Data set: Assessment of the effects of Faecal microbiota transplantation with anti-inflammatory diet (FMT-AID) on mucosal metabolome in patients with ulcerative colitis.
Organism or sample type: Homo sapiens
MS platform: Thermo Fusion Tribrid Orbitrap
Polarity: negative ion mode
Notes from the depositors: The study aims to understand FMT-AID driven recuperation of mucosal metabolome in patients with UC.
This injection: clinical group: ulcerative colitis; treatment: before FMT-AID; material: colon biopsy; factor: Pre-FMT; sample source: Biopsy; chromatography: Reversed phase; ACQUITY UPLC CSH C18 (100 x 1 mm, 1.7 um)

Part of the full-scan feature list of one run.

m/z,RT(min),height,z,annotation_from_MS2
655.4219,11.22,2.5e5,1,
333.2565,11.22,1.6e5,1,C18H38O3P-
691.3987,11.22,1.5e5,1,
130.9441,11.25,2.2e6,-,
115.9206,11.25,2.1e6,-,
528.3096,11.25,7.5e5,1,LPE 22:4; C27H48NO7P [M-H]-
695.4279,11.28,2.1e6,1,Antioxidant 697; C40H60N2O8 [M-H]-
566.3464,11.28,9.3e5,1,LPC 18:1; C26H52NO7P [M+HCOO]-
731.4049,11.28,1.6e5,1,
281.2487,11.31,1.6e5,1,
693.4125,11.31,1.4e5,1,C40H57N2O8-
546.2816,11.31,9.0e4,1,
381.1740,11.31,8.9e4,-,
91.0035,11.34,3.5e6,-,
375.1848,11.34,1.0e5,-,
325.1844,11.37,3.1e6,1,C18H29O3S-
339.2000,11.37,1.1e6,1,
482.3028,11.37,1.7e5,-,
297.2436,11.37,1.5e5,1,
449.2674,11.40,1.1e5,-,C22H42O7P-
271.2280,11.43,4.6e5,1,C16H31O3-
115.9205,11.46,2.4e6,-,
436.2834,11.46,1.9e6,1,C21H43NO6P-
100.9334,11.49,2.3e6,-,
116.9283,11.49,1.3e6,-,
301.2174,11.49,6.9e5,1,
419.3015,11.49,2.6e5,1,
466.2940,11.49,1.1e5,1,
409.2727,11.49,1.0e5,-,
130.9441,11.52,2.6e6,1,
327.2541,11.52,2.0e5,1,C19H35O4-
439.2833,11.52,1.3e5,1,
265.1481,11.55,9.4e5,-,C12H26O4S [M-H]-
365.2465,11.55,7.1e5,1,
449.3120,11.55,4.9e5,1,
375.2752,11.55,2.3e5,-,
116.9284,11.58,1.2e6,-,
438.2991,11.61,1.7e5,1,
146.9232,11.61,9.0e4,-,
537.3257,11.64,3.7e5,1,C30H49O6S-
423.2518,11.64,2.4e5,1,C20H40O7P-
524.2993,11.64,1.5e5,1,LPS 18:0; C24H48NO9P [M-H]-
462.2991,11.67,4.5e5,1,C23H45NO6P-
427.2160,11.67,3.5e5,1,C22H35O6S-
453.2317,11.67,2.3e5,1,C24H37O6S-
535.3101,11.67,1.4e5,1,
497.2945,11.67,8.7e4,1,
130.9440,11.70,2.7e6,-,
309.1746,11.70,8.8e4,-,
115.9205,11.73,2.4e6,-,
132.9233,11.73,4.9e5,-,
116.9207,11.73,2.9e5,-,
480.3097,11.73,1.3e5,1,
266.1514,11.73,1.2e5,-,
361.1116,11.76,2.0e5,1,C19H21O5S-
113.9261,11.76,1.3e5,-,
209.0948,11.76,9.0e4,-,
375.2753,11.82,4.1e5,1,
304.9142,11.82,2.6e5,1,
429.1951,11.82,1.6e5,1,
99.9256,11.82,1.5e5,-,
110.9756,11.85,2.2e5,-,
372.9015,11.85,1.3e5,-,
91.0035,11.88,3.8e6,-,
130.9440,11.88,2.8e6,-,
100.9334,11.88,2.5e6,-,
131.9441,11.88,3.3e5,-,
192.9288,11.88,2.0e5,-,
128.9496,11.88,1.5e5,-,
98.9390,11.88,1.2e5,-,
101.9336,11.91,3.1e5,1,
146.9232,11.91,1.0e5,-,
91.0035,11.97,4.1e6,-,
115.9205,11.97,2.4e6,-,
100.9334,12.00,2.3e6,-,
198.9227,12.00,1.0e5,-,
180.8620,12.00,1.0e5,-,
170.8332,12.06,1.4e5,-,
168.8362,12.09,9.2e4,-,
232.0594,12.15,2.2e5,2,
91.0035,12.20,4.6e6,-,
112.9855,12.20,1.4e6,-,
91.0035,12.26,4.5e6,-,
140.9859,12.32,9.4e4,-,
91.0035,12.38,4.9e6,-,
116.9283,12.38,1.6e6,-,
91.0035,12.47,5.1e6,-,
116.9284,12.53,1.6e6,-,
221.9469,12.59,4.3e5,-,
102.9566,12.62,1.7e5,-,
164.9272,12.68,1.7e5,-,
116.9284,12.74,1.6e6,-,
89.0243,12.74,1.2e6,-,
134.8945,12.77,1.1e5,-,
265.8510,12.80,9.1e4,-,
91.0035,12.89,5.3e6,-,
116.9284,13.06,1.3e6,-,
91.0035,13.09,5.1e6,-,
91.0035,13.15,5.1e6,-,
89.0243,13.39,1.3e6,-,
112.9855,13.39,1.1e6,-,
91.0035,13.42,5.4e6,-,
91.0035,13.51,5.4e6,-,
89.0243,13.54,1.5e6,-,
112.9855,13.66,1.2e6,-,
91.0035,13.72,5.3e6,-,
112.9855,13.72,1.2e6,-,
91.0035,13.78,5.3e6,-,
112.9855,13.78,1.2e6,-,
91.0035,13.84,5.3e6,-,
91.0035,13.90,5.3e6,-,
